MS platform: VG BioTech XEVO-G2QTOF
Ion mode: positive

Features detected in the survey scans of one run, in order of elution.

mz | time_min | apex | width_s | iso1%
435.148 | 3.78 | 5.3e2 | 7 | -
97.027 | 3.78 | 4.5e2 | 10 | -
161.134 | 3.78 | 2.8e2 | 11 | -
135.116 | 3.82 | 3.7e2 | 13 | -
208.138 | 3.82 | 3.6e2 | 12 | -
179.144 | 3.84 | 3.8e2 | 13 | -
1002.312 | 3.87 | 6.3e2 | 7 | -
369.193 | 3.87 | 4.2e2 | 15 | -
158.004 | 3.87 | 3.5e2 | 9 | -
503.182 | 3.87 | 3.2e2 | 15 | -
777.247 | 3.90 | 4.3e2 | 6 | -
130.967 | 3.90 | 1.6e2 | 11 | -
606.270 | 3.94 | 5.2e2 | 8 | -
465.095 | 3.94 | 4.1e2 | 18 | -
164.071 | 3.94 | 3.9e2 | 6 | -
579.196 | 3.94 | 3.3e2 | 14 | -
249.149 | 3.94 | 1.9e2 | 16 | -
173.132 | 3.97 | 6.0e2 | 17 | -
889.289 | 3.97 | 5.8e2 | 8 | -
158.962 | 3.97 | 3.9e2 | 15 | -
181.121 | 3.97 | 3.7e2 | 17 | -
163.108 | 3.97 | 2.2e2 | 14 | -
612.216 | 3.97 | 1.6e2 | 17 | -
634.227 | 3.99 | 5.5e2 | 8 | -
576.260 | 3.99 | 3.9e2 | 25 | -
315.137 | 3.99 | 3.8e2 | 15 | -
834.262 | 3.99 | 3.1e2 | 8 | -
135.079 | 3.99 | 3.0e2 | 15 | -
586.245 | 3.99 | 2.6e2 | 8 | -
121.102 | 3.99 | 2.5e2 | 11 | -
233.155 | 3.99 | 1.7e2 | 24 | -
151.111 | 4.01 | 6.4e2 | 7 | -
343.079 | 4.01 | 4.1e2 | 9 | -
109.100 | 4.01 | 2.5e2 | 7 | -
557.223 | 4.01 | 1.8e2 | 17 | -
413.170 | 4.01 | 1.8e2 | 15 | -
664.204 | 4.04 | 5.1e2 | 8 | -
654.249 | 4.04 | 3.4e2 | 7 | -
653.230 | 4.04 | 2.9e2 | 15 | -
413.187 | 4.04 | 2.4e2 | 20 | -
127.038 | 4.08 | 1.8e2 | 14 | -
578.305 | 4.10 | 5.1e2 | 14 | -
924.289 | 4.10 | 4.0e2 | 4 | -
434.280 | 4.10 | 2.1e2 | 13 | -
110.020 | 4.10 | 1.9e2 | 48 | -
175.148 | 4.17 | 5.1e2 | 20 | -
625.186 | 4.17 | 3.1e2 | 7 | -
665.203 | 4.17 | 3.0e2 | 14 | -
353.198 | 4.17 | 2.8e2 | 8 | -
265.140 | 4.17 | 2.4e2 | 13 | -
576.241 | 4.17 | 2.2e2 | 14 | -
581.144 | 4.17 | 2.2e2 | 12 | -
545.245 | 4.17 | 1.6e2 | 9 | -
551.220 | 4.20 | 2.5e2 | 12 | -
682.223 | 4.20 | 2.3e2 | 9 | -
209.117 | 4.20 | 2.2e2 | 15 | -
221.153 | 4.22 | 5.3e2 | 12 | -
177.055 | 4.22 | 4.2e2 | 16 | -
205.124 | 4.22 | 3.9e2 | 14 | -
219.100 | 4.22 | 3.0e2 | 5 | -
235.176 | 4.22 | 2.3e2 | 5 | -
693.276 | 4.22 | 1.6e2 | 10 | -
301.034 | 4.24 | 5.9e2 | 10 | -
620.233 | 4.24 | 4.2e2 | 12 | -
224.169 | 4.24 | 2.9e2 | 17 | -
707.243 | 4.24 | 2.6e2 | 12 | -
577.273 | 4.24 | 2.0e2 | 14 | -
253.176 | 4.24 | 1.6e2 | 9 | -
708.215 | 4.24 | 1.5e2 | 8 | -
383.212 | 4.24 | 1.4e2 | 8 | -
179.108 | 4.24 | 1.2e2 | 13 | -
695.301 | 4.26 | 3.1e2 | 10 | -
387.201 | 4.26 | 3.0e2 | 10 | -
435.161 | 4.26 | 2.8e2 | 7 | -
625.157 | 4.26 | 2.0e2 | 11 | -
545.187 | 4.28 | 4.8e2 | 9 | -
723.281 | 4.28 | 4.5e2 | 10 | -
529.204 | 4.28 | 3.4e2 | 13 | -
654.251 | 4.28 | 3.0e2 | 7 | -
339.114 | 4.28 | 2.9e2 | 10 | -
207.064 | 4.28 | 2.5e2 | 15 | -
622.253 | 4.28 | 2.4e2 | 10 | -
235.165 | 4.28 | 1.9e2 | 7 | -
481.141 | 4.28 | 1.3e2 | 13 | -
652.238 | 4.32 | 6.2e2 | 17 | -
859.382 | 4.32 | 4.0e2 | 6 | -
537.218 | 4.32 | 3.4e2 | 6 | -
197.115 | 4.32 | 2.2e2 | 14 | -
613.235 | 4.32 | 2.0e2 | 12 | -
251.122 | 4.32 | 2.0e2 | 14 | -
664.289 | 4.32 | 1.9e2 | 10 | -
130.007 | 4.32 | 1.6e2 | 24 | -
254.154 | 4.34 | 4.9e2 | 11 | -
355.107 | 4.34 | 3.6e2 | 8 | -
775.309 | 4.34 | 2.7e2 | 18 | -
167.070 | 4.34 | 2.0e2 | 11 | -
533.206 | 4.36 | 3.8e2 | 7 | -
513.204 | 4.36 | 3.4e2 | 6 | -
417.163 | 4.36 | 3.2e2 | 17 | -
325.116 | 4.36 | 2.7e2 | 13 | -
